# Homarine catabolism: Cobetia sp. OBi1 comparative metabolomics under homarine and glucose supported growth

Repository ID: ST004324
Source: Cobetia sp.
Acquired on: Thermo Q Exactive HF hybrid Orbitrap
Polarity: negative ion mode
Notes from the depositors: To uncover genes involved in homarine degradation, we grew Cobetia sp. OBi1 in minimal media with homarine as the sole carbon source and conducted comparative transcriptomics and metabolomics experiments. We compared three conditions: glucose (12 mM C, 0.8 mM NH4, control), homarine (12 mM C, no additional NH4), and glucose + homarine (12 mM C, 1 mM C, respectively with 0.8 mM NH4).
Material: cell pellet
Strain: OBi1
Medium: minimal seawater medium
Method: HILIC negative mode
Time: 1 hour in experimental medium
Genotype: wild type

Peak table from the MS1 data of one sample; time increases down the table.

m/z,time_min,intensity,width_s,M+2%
212.133,9.93,4.0e4,18,-
185.010,9.93,3.8e4,67,-
290.906,9.93,3.7e4,8,-
342.076,9.93,3.3e4,6,-
168.836,9.93,3.1e4,9,-
101.023,9.95,1.5e5,9,-
227.045,9.95,3.2e4,10,-
61.001,9.96,2.1e5,12,-
364.889,9.96,9.5e4,16,-
267.025,9.96,7.3e4,8,-
366.886,9.96,5.1e4,25,-
168.049,9.96,3.4e4,40,-
346.872,9.98,1.3e5,41,-
88.987,9.98,4.2e4,19,-
239.140,9.98,3.4e4,47,-
230.916,10.00,5.2e4,15,-
84.019,10.00,4.2e4,33,-
138.030,10.00,3.4e4,40,-
121.028,10.02,1.5e5,25,-
61.998,10.02,9.9e4,18,-
202.072,10.02,6.5e4,17,-
148.112,10.02,6.0e4,51,-
122.035,10.02,5.6e4,9,-
212.017,10.02,4.0e4,20,-
80.011,10.03,9.9e4,45,-
284.268,10.03,7.0e4,63,-
76.987,10.03,6.7e4,7,-
90.970,10.03,6.2e4,44,-
298.114,10.03,5.1e4,12,-
177.033,10.03,3.5e4,9,-
101.034,10.03,3.3e4,33,-
292.016,10.05,1.2e5,14,-
348.869,10.05,9.4e4,29,-
292.892,10.08,1.2e5,34,-
92.049,10.08,1.1e5,22,-
127.896,10.08,7.7e4,43,-
134.972,10.08,4.4e4,27,-
176.929,10.08,3.8e4,34,-
65.013,10.10,2.9e5,4,-
129.018,10.10,1.1e5,16,-
66.009,10.10,7.3e4,12,-
108.019,10.10,6.6e4,18,-
76.003,10.10,4.9e4,7,-
167.057,10.10,4.4e4,15,-
94.963,10.10,3.9e4,15,-
185.991,10.10,3.5e4,8,-
93.000,10.10,3.3e4,41,-
235.953,10.12,1.8e5,34,-
91.029,10.14,2.8e5,38,-
131.035,10.14,1.8e5,5,-
171.067,10.14,1.5e5,4,-
118.040,10.14,1.4e5,11,-
90.009,10.14,1.3e5,6,-
157.051,10.14,1.2e5,5,-
122.035,10.14,1.2e5,5,-
186.078,10.14,9.7e4,5,-
95.024,10.14,9.2e4,18,-
147.067,10.14,8.4e4,6,-
198.078,10.14,6.0e4,23,-
116.024,10.14,5.4e4,8,-
311.902,10.14,5.1e4,29,-
190.073,10.14,5.0e4,4,-
94.996,10.14,4.1e4,44,-
143.070,10.14,3.6e4,42,-
184.062,10.14,3.5e4,9,-
188.093,10.14,3.4e4,10,-
74.992,10.15,8.1e4,17,-
117.928,10.15,6.1e4,41,-
156.943,10.17,6.0e4,34,-
103.014,10.17,3.7e4,50,-
125.899,10.19,1.8e5,90,-
140.082,10.19,7.0e4,24,-
157.011,10.19,6.1e4,25,-
212.834,10.19,4.1e4,34,-
158.016,10.19,3.6e4,45,-
181.071,10.21,2.5e5,14,-
61.001,10.21,2.5e5,10,-
174.954,10.21,2.5e5,35,-
95.975,10.21,1.9e5,36,-
61.017,10.21,1.3e5,12,-
217.048,10.21,7.0e4,12,-
207.051,10.21,4.9e4,11,-
127.025,10.21,4.5e4,17,-
300.904,10.21,3.2e4,31,-
249.369,10.21,3.0e4,15,-
194.905,10.23,2.3e5,41,-
310.902,10.23,2.2e5,30,-
76.987,10.23,6.3e4,4,-
195.905,10.23,4.2e4,37,-
155.946,10.24,1.1e5,33,-
162.959,10.24,6.7e4,24,-
138.066,10.24,5.2e4,18,-
166.957,10.24,3.9e4,21,-
122.967,10.24,3.8e4,33,-
84.027,10.24,3.4e4,11,-
79.956,10.24,3.2e4,19,-
313.931,10.26,7.2e4,28,-
404.559,10.28,2.3e5,22,-
144.975,10.28,7.5e4,44,-
78.966,10.28,6.6e4,30,-
